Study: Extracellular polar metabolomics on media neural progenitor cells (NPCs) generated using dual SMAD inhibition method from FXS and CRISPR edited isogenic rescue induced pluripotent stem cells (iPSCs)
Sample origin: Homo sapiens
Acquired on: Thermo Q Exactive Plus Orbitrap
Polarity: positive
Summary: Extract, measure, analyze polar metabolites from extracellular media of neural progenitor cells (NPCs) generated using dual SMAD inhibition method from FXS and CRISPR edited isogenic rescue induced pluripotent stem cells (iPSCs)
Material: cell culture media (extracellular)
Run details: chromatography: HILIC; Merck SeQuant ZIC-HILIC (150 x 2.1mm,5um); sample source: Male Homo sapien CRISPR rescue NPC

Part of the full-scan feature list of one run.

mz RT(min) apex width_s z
344.227 6.88 7.9e4 13 -
117.139 6.88 7.7e4 14 -
116.143 6.88 7.5e4 16 -
277.082 6.88 7.4e4 9 -
140.126 6.88 6.1e4 16 -
228.102 6.90 3.4e5 19 -
222.112 6.90 1.7e5 40 -
216.123 6.90 1.1e5 23 -
186.160 6.90 7.3e4 14 -
321.130 6.90 6.8e4 13 -
150.058 6.90 6.8e4 9 -
150.077 6.93 2.3e5 36 -
210.196 6.93 2.2e5 99 -
141.051 6.93 1.8e5 73 -
167.118 6.93 1.6e5 83 -
122.086 6.93 1.1e5 14 -
169.072 6.93 6.5e4 13 -
106.053 6.93 5.3e4 9 -
118.082 6.95 1.7e5 29 -
200.058 6.95 1.1e5 27 -
205.097 6.95 9.0e4 34 -
236.035 6.95 8.5e4 16 -
114.103 6.97 5.0e5 40 -
128.118 6.97 4.9e5 80 -
146.154 6.97 4.8e5 19 -
179.154 6.97 4.3e5 17 -
247.166 6.97 4.1e5 109 -
229.154 6.97 2.5e5 13 -
178.133 6.97 2.2e5 89 -
184.181 6.97 1.6e5 86 -
193.154 6.97 1.6e5 84 -
119.118 6.97 1.5e5 76 -
279.159 6.97 1.1e5 69 -
333.169 6.97 1.1e5 14 -
123.078 6.97 9.3e4 13 -
163.144 6.97 8.7e4 16 -
283.175 6.97 7.6e4 57 -
202.155 6.97 7.6e4 16 -
150.112 6.97 7.4e4 52 -
388.254 6.97 7.1e4 19 -
222.116 6.97 6.7e4 11 -
142.123 6.97 5.5e4 13 -
149.107 6.97 5.2e4 11 -
143.081 7.00 3.2e5 20 -
169.097 7.00 3.1e5 141 -
142.097 7.00 2.6e5 33 -
208.144 7.00 2.4e5 83 -
230.140 7.00 2.1e5 13 -
191.081 7.00 1.2e5 70 -
187.144 7.00 1.1e5 31 -
223.144 7.00 8.3e4 17 -
239.248 7.00 7.9e4 16 -
230.102 7.00 6.7e4 11 -
174.103 7.00 6.5e4 16 -
166.064 7.02 1.0e5 34 -
151.097 7.05 9.9e4 64 -
162.102 7.07 4.3e5 10 -
97.992 7.07 3.9e5 83 -
124.041 7.07 2.8e5 11 -
162.130 7.07 2.1e5 13 -
162.048 7.07 1.9e5 10 -
128.954 7.07 1.7e5 14 -
136.097 7.07 8.7e4 24 -
123.058 7.07 7.1e4 17 -
103.087 7.07 6.0e4 7 -
139.018 7.09 5.9e5 83 -
164.067 7.09 5.5e5 87 1
105.111 7.09 2.3e5 96 -
141.051 7.09 2.3e5 21 -
82.014 7.09 1.7e5 29 -
148.042 7.09 1.5e5 13 -
157.170 7.09 8.6e4 23 -
103.123 7.09 7.7e4 23 -
89.073 7.09 7.0e4 9 -
140.107 7.09 6.9e4 24 -
72.082 7.09 6.9e4 6 -
292.186 7.09 5.7e4 10 -
106.106 7.12 4.2e5 34 -
200.068 7.12 3.4e5 16 -
87.044 7.12 3.0e5 19 -
143.154 7.12 1.7e5 17 -
119.086 7.12 1.1e5 26 -
158.118 7.12 1.0e5 24 -
112.112 7.12 9.4e4 39 -
314.084 7.12 9.2e4 11 -
169.133 7.12 7.5e4 100 -
160.133 7.14 5.4e5 10 -
103.039 7.14 4.0e5 13 -
202.180 7.14 3.5e5 43 -
85.076 7.14 3.5e5 49 -
155.154 7.14 2.9e5 7 -
192.113 7.14 2.4e5 43 -
167.154 7.14 2.2e5 94 -
149.128 7.14 2.2e5 31 -
168.113 7.14 2.2e5 24 -
160.181 7.14 1.9e5 9 -
120.102 7.14 1.7e5 54 -
85.029 7.14 1.7e5 10 -
212.118 7.14 1.7e5 101 -
156.991 7.14 1.6e5 13 -
218.129 7.14 1.6e5 43 -
180.113 7.14 1.6e5 71 -
416.373 7.14 1.5e5 46 -
206.102 7.14 1.5e5 17 -
193.133 7.14 1.5e5 46 -
213.159 7.14 1.4e5 23 -
240.180 7.14 1.4e5 13 -
197.092 7.14 1.4e5 20 -
150.103 7.14 1.3e5 36 -
200.184 7.14 1.3e5 134 -
119.083 7.14 1.2e5 16 -
188.176 7.14 1.2e5 23 -
275.090 7.14 9.9e4 11 -
150.055 7.14 9.6e4 37 -
156.149 7.14 9.3e4 41 -
158.165 7.14 8.9e4 76 -
228.134 7.14 8.4e4 63 -
207.113 7.14 7.5e4 11 -
150.091 7.14 7.4e4 31 -
162.124 7.16 3.7e5 11 -
76.076 7.16 1.7e5 96 -
144.138 7.16 9.4e4 50 -
166.046 7.16 8.7e4 29 -
144.102 7.19 4.3e5 24 -
107.061 7.19 3.7e5 23 -
182.129 7.19 2.2e5 89 -
188.035 7.19 1.4e5 9 -
208.133 7.19 1.1e5 52 -
224.113 7.19 1.1e5 19 -
89.071 7.19 9.3e4 53 -
112.095 7.19 8.2e4 56 -
96.064 7.19 8.0e4 17 -
147.055 7.19 6.5e4 13 -
124.041 7.21 2.0e5 17 -
185.165 7.21 8.1e4 33 -
143.039 7.21 4.8e4 10 -
175.108 7.24 9.1e4 11 -
210.112 7.24 8.5e4 32 -
112.076 7.24 7.5e4 47 -
178.072 7.24 6.9e4 33 -
147.149 7.24 6.3e4 14 -
247.128 7.26 1.8e5 11 -
274.092 7.26 1.6e5 11 -
147.022 7.26 1.4e5 17 -
428.275 7.26 1.4e5 20 -
114.078 7.26 7.4e4 33 -
122.096 7.26 6.3e4 13 -
133.133 7.26 5.3e4 16 -
118.091 7.28 1.8e5 37 -
149.027 7.28 1.8e5 10 -
136.021 7.28 1.3e5 84 -
161.071 7.28 6.8e4 9 -
284.125 7.28 4.8e4 16 -
388.253 7.28 4.5e4 11 -
128.107 7.28 4.4e4 11 -
161.165 7.31 5.3e5 30 1
167.093 7.31 1.2e5 44 -
242.284 7.31 9.6e4 17 -
117.139 7.31 7.7e4 10 -
339.264 7.31 7.1e4 6 -
248.233 7.31 6.2e4 13 -
116.144 7.31 5.9e4 26 -
236.139 7.31 5.6e4 20 -
178.086 7.31 5.1e4 24 -
142.123 7.31 4.8e4 10 -
128.082 7.31 4.7e4 10 -
124.897 7.33 9.8e4 13 -
148.087 7.33 7.8e4 46 -
196.116 7.33 7.0e4 14 -
124.052 7.33 6.4e4 22 -
177.160 7.33 6.3e4 10 -
239.248 7.33 5.6e4 26 -
202.155 7.33 5.1e4 13 -
164.082 7.33 5.0e4 17 -
149.107 7.33 5.0e4 7 -
284.196 7.36 2.1e5 13 -
91.055 7.36 2.0e5 11 -
152.082 7.36 9.0e4 46 -
220.133 7.36 8.5e4 20 -
383.217 7.36 7.4e4 32 -
177.066 7.36 6.2e4 19 -
118.092 7.36 6.1e4 11 -
250.987 7.36 4.9e4 9 -
239.139 7.38 4.5e5 47 -
194.085 7.38 3.5e5 44 -
118.082 7.38 1.7e5 39 -
181.061 7.38 1.5e5 10 -
195.088 7.38 9.1e4 13 -
126.895 7.38 9.0e4 14 -
333.168 7.38 7.3e4 10 -
161.096 7.38 7.1e4 22 -
365.207 7.38 7.1e4 30 -
196.108 7.38 5.9e4 24 -
182.085 7.38 5.7e4 19 -
284.163 7.40 1.5e5 9 -
118.083 7.40 1.3e5 17 -
186.160 7.40 8.7e4 16 -
173.201 7.40 6.4e4 26 -
223.074 7.40 6.0e4 20 -
150.128 7.40 5.3e4 17 -
400.244 7.40 5.2e4 16 -
158.154 7.43 4.8e5 26 -
168.077 7.43 2.8e5 10 -
212.084 7.43 2.4e5 27 -
122.077 7.43 6.9e4 9 -
122.086 7.43 5.8e4 14 -
360.179 7.43 5.8e4 14 -
143.004 7.43 5.6e4 23 -
262.128 7.43 5.0e4 10 -
122.060 7.43 4.6e4 16 -
108.081 7.43 3.9e4 10 -
297.111 7.45 9.1e4 10 -
270.148 7.45 6.4e4 16 -
117.066 7.45 6.4e4 21 -
72.045 7.45 6.1e4 42 -
259.190 7.45 5.7e4 20 -
163.133 7.45 4.7e4 22 -
213.094 7.47 1.6e5 24 -
284.133 7.47 8.3e4 14 -
212.081 7.47 8.3e4 14 -
94.045 7.47 6.5e4 16 -
123.078 7.47 4.9e4 11 -
212.105 7.50 2.2e5 23 -
241.032 7.50 4.5e4 6 -
198.010 7.52 2.8e5 21 -
152.983 7.52 1.0e5 17 -
147.065 7.52 9.5e4 11 -
501.053 7.55 3.6e5 10 -
212.086 7.55 2.3e5 23 -
282.118 7.55 2.3e5 34 -
165.076 7.55 1.4e5 11 -
264.108 7.55 1.4e5 30 -
183.086 7.55 1.4e5 11 -
304.086 7.55 1.0e5 10 -
389.056 7.55 8.2e4 9 -
287.060 7.55 7.4e4 9 -
115.957 7.55 6.8e4 13 -
198.965 7.55 5.4e4 9 -
195.076 7.55 5.3e4 10 -
721.054 7.55 4.8e4 10 -
165.066 7.55 4.6e4 9 -
446.053 7.57 5.5e5 10 -
499.056 7.57 5.2e5 9 -
340.047 7.57 5.2e5 10 -
497.059 7.57 4.7e5 9 -
444.056 7.57 4.5e5 10 -
717.060 7.57 3.6e5 9 -
448.050 7.57 3.5e5 9 -
285.047 7.57 3.4e5 9 -
179.040 7.57 3.4e5 10 -
177.043 7.57 3.3e5 10 -
336.052 7.57 3.2e5 11 -
287.044 7.57 2.5e5 9 -
393.050 7.57 2.5e5 9 -
391.053 7.57 2.4e5 9 -
342.044 7.57 2.3e5 10 -
503.050 7.57 2.0e5 9 -
283.049 7.57 1.7e5 10 -
495.062 7.57 1.3e5 9 -
450.047 7.57 1.3e5 10 -
395.047 7.57 1.0e5 9 -
196.007 7.57 9.6e4 11 -
707.075 7.57 9.0e4 7 -
607.059 7.57 8.4e4 7 -
554.057 7.57 6.1e4 6 -
157.061 7.57 6.1e4 13 -
156.984 7.59 3.9e5 21 -
709.072 7.59 3.3e5 10 -
91.055 7.59 2.6e5 16 -
442.059 7.59 1.9e5 9 -
719.057 7.59 1.5e5 10 -
181.037 7.59 1.5e5 9 -
194.010 7.59 7.8e4 17 -
183.076 7.59 7.3e4 26 -
552.058 7.59 6.6e4 7 -
289.041 7.59 6.2e4 7 -
160.076 7.59 5.4e4 19 -
302.070 7.62 3.2e5 7 -
158.981 7.62 1.2e5 20 -
200.007 7.62 1.1e5 19 -
154.980 7.62 7.9e4 17 -
268.118 7.62 6.7e4 11 -
140.034 7.62 5.3e4 10 -
137.046 7.64 3.4e5 43 -
347.094 7.64 1.4e5 13 -
248.113 7.64 5.9e4 17 -
268.092 7.64 5.6e4 7 -
182.033 7.67 1.7e5 30 -
141.006 7.67 1.2e5 30 -
80.948 7.67 9.8e4 30 -
184.030 7.67 8.4e4 29 -
313.175 7.67 7.4e4 29 -
177.095 7.67 6.4e4 10 -
176.118 7.69 3.5e5 28 -
343.200 7.69 1.1e5 11 -
309.094 7.69 7.6e4 17 -
236.035 7.69 5.5e4 11 -
307.026 7.71 2.6e5 9 -
316.189 7.71 9.3e4 7 -
163.112 7.71 9.0e4 23 -
222.097 7.71 7.9e4 7 -
142.123 7.71 5.6e4 9 -
120.061 7.74 1.8e5 7 -
234.097 7.74 1.2e5 20 -
82.014 7.74 8.4e4 9 -
282.040 7.74 8.4e4 7 -
277.061 7.76 5.8e5 14 -
233.035 7.76 2.7e5 7 -
141.121 7.76 2.5e5 26 -
114.128 7.76 2.3e5 20 -
180.138 7.76 2.2e5 27 -
137.071 7.76 2.2e5 114 -
198.043 7.76 2.1e5 9 -
284.196 7.76 1.2e5 16 -
502.161 7.76 1.2e5 16 -
120.072 7.76 1.0e5 7 -
339.373 7.76 8.9e4 6 -
111.068 7.78 4.9e5 6 -
190.107 7.78 2.7e5 47 -
206.025 7.78 2.6e5 26 -
235.072 7.78 1.8e5 10 -
251.160 7.78 1.8e5 24 -
214.067 7.78 1.7e5 10 -
204.087 7.78 1.6e5 36 -
118.091 7.78 1.3e5 26 -
350.149 7.78 1.3e5 7 -
416.373 7.78 8.9e4 10 -
384.089 7.81 5.3e5 13 -
228.086 7.81 3.1e5 13 -
213.090 7.81 3.1e5 10 -
98.060 7.81 2.8e5 26 -
164.092 7.81 1.4e5 20 -
150.103 7.81 1.4e5 13 -
215.139 7.81 1.4e5 33 -
222.116 7.81 1.3e5 44 -
381.079 7.81 1.2e5 10 -
174.087 7.81 1.1e5 14 -
270.097 7.81 1.1e5 26 -
206.129 7.81 1.1e5 10 -
246.097 7.81 1.0e5 23 -
275.160 7.81 7.8e4 7 -
184.097 7.83 5.1e5 10 -
198.087 7.83 4.5e5 14 -
151.086 7.83 4.0e5 30 -
89.108 7.83 3.8e5 28 -
138.066 7.83 2.5e5 23 -
168.113 7.83 2.0e5 58 -
223.165 7.83 2.0e5 112 -
125.107 7.83 1.9e5 21 -
158.040 7.83 1.8e5 17 -
441.156 7.83 1.7e5 10 -
249.144 7.83 1.7e5 30 -
73.085 7.83 1.7e5 63 -
193.154 7.83 1.6e5 30 -
198.076 7.83 1.5e5 21 -
253.147 7.83 1.3e5 23 -
248.233 7.83 1.2e5 26 -
302.170 7.83 1.2e5 20 -
161.092 7.83 1.2e5 20 -
200.092 7.83 1.2e5 16 -
234.054 7.83 1.2e5 13 -
298.018 7.83 9.3e4 17 -
224.139 7.83 8.8e4 16 -
174.102 7.83 8.4e4 6 -
82.053 7.86 5.3e5 13 -
166.086 7.86 3.9e5 16 -
318.129 7.86 3.8e5 20 -
194.033 7.86 3.7e5 13 -
199.056 7.86 3.5e5 16 -
158.030 7.86 3.5e5 14 -
182.092 7.86 2.8e5 16 -
166.134 7.86 1.7e5 31 -
270.109 7.86 1.5e5 24 -
174.128 7.86 1.5e5 93 -
385.003 7.86 1.2e5 18 -
225.123 7.86 9.6e4 23 -
209.149 7.86 9.6e4 16 -
196.039 7.86 8.2e4 10 -
178.097 7.88 5.0e5 17 -
134.071 7.88 4.3e5 17 -
148.087 7.88 4.2e5 16 -
267.155 7.88 4.0e5 24 -
201.123 7.88 3.4e5 70 -
136.087 7.88 3.2e5 20 -
256.129 7.88 3.0e5 18 -
332.331 7.88 2.6e5 18 -
259.573 7.88 2.6e5 13 -
139.050 7.88 2.6e5 31 -
394.175 7.88 2.0e5 10 -
282.108 7.88 1.7e5 17 -
202.056 7.88 1.4e5 13 -
121.063 7.88 1.4e5 9 -
368.063 7.88 1.3e5 7 -
188.091 7.88 1.1e5 16 -
179.081 7.88 1.0e5 27 -
175.086 7.88 9.9e4 23 -
176.082 7.88 9.6e4 9 -
158.117 7.88 7.7e4 17 -
156.068 7.90 5.1e5 14 -
274.139 7.90 4.6e5 17 -
